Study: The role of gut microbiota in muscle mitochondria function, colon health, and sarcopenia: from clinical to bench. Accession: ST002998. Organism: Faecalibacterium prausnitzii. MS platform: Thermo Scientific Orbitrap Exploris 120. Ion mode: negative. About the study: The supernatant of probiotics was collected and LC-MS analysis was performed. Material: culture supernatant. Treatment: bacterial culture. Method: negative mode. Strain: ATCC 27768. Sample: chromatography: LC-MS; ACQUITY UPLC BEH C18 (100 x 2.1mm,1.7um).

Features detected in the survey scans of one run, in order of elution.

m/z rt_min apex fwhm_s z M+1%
282.1 1.89 6.9e5 5 - -
73.0 1.89 6.4e5 36 - -
503.3 1.89 6.2e5 4 - -
163.0 1.89 6.1e5 9 - -
413.1 1.89 6.1e5 3 - -
446.1 1.89 6.0e5 3 - -
603.2 1.89 5.8e5 3 1 34
149.0 1.89 5.5e5 9 - -
450.1 1.89 4.5e5 5 - -
139.1 1.89 3.7e5 2 - -
568.3 1.89 3.4e5 5 - -
135.9 1.89 3.2e5 12 - -
359.1 1.89 2.7e5 4 - -
472.2 1.89 2.7e5 5 - -
448.1 1.89 2.6e5 5 - -
362.2 1.89 2.6e5 15 - -
520.2 1.89 2.4e5 6 - -
131.0 1.90 2.8e6 22 - -
334.1 1.90 1.6e6 3 - -
374.2 1.90 1.5e6 5 - -
226.1 1.90 1.3e6 4 - -
205.1 1.90 1.1e6 3 - -
378.2 1.90 9.9e5 5 1 22
249.1 1.90 6.7e5 4 - -
178.0 1.90 6.6e5 3 - -
356.1 1.90 6.5e5 3 - -
411.1 1.90 5.9e5 4 - -
409.2 1.90 5.0e5 3 - -
90.0 1.90 4.2e5 8 - -
224.1 1.90 4.0e5 5 - -
618.3 1.90 3.5e5 3 - -
723.3 1.90 3.2e5 3 - -
620.3 1.90 2.3e5 3 - -
284.3 1.90 2.2e5 15 - -
521.2 1.90 1.9e5 3 - -
701.4 1.90 1.9e5 3 - -
106.0 1.90 1.5e5 14 - -
352.2 1.91 1.7e6 3 1 17
246.1 1.91 1.5e6 4 - -
277.1 1.91 1.2e6 3 - -
505.2 1.91 4.9e5 4 - -
95.0 1.91 2.3e5 22 - -
225.1 1.91 2.0e5 7 - -
382.2 1.91 1.4e5 7 - -
199.1 1.92 2.5e6 5 - -
185.1 1.92 1.7e6 5 - -
279.1 1.92 1.5e6 3 - -
471.3 1.92 5.4e5 7 - -
357.1 1.92 5.2e5 5 - -
364.2 1.92 3.5e5 6 - -
320.2 1.92 2.7e5 3 - -
281.2 1.92 1.8e5 19 - -
118.0 1.92 1.4e5 16 - -
88.0 1.93 2.7e6 3 - -
406.2 1.93 1.6e6 3 1 25
339.1 1.93 1.4e6 3 - -
228.0 1.93 8.8e5 3 - -
507.2 1.93 7.5e5 3 1 27
442.1 1.93 6.7e5 3 - -
444.2 1.93 3.6e5 9 - -
365.1 1.93 2.8e5 7 - -
240.1 1.93 2.7e5 6 - -
235.0 1.93 2.6e5 8 - -
655.3 1.93 2.2e5 6 - -
640.3 1.93 2.1e5 5 - -
256.1 1.94 1.2e6 3 - -
271.1 1.94 1.1e6 3 1 30
115.1 1.94 1.0e6 9 - -
296.1 1.94 9.2e5 4 - -
547.2 1.94 8.7e5 3 1 25
683.4 1.94 2.0e5 3 - -
281.2 1.94 1.7e5 15 - -
636.3 1.94 1.6e5 9 - -
709.4 1.95 1.2e6 3 1 40
330.1 1.95 7.0e5 5 - -
514.2 1.95 6.8e5 4 1 52
532.3 1.95 6.8e5 3 - -
319.1 1.95 6.5e5 4 - -
433.2 1.95 5.7e5 6 - -
729.4 1.95 2.9e5 3 - -
322.2 1.95 1.6e5 8 - -
184.1 1.96 1.9e6 4 - -
142.1 1.96 1.7e6 3 - -
417.2 1.96 7.7e5 4 - -
370.1 1.96 7.7e5 3 - -
286.2 1.96 5.4e5 6 - -
743.4 1.96 5.3e5 3 - -
545.3 1.96 5.1e5 3 1 40
109.0 1.96 4.6e5 17 - -
156.0 1.96 3.0e5 7 - -
657.4 1.96 2.7e5 3 - -
614.3 1.96 2.4e5 5 - -
256.2 1.96 1.9e5 14 - -
510.2 1.96 1.9e5 7 - -
616.4 1.96 1.7e5 3 - -
557.3 1.96 1.5e5 3 - -
518.2 1.96 1.3e5 6 - -
816.4 1.96 1.3e5 3 - -
314.2 1.97 2.2e6 5 1 16
342.2 1.97 1.3e6 5 1 17
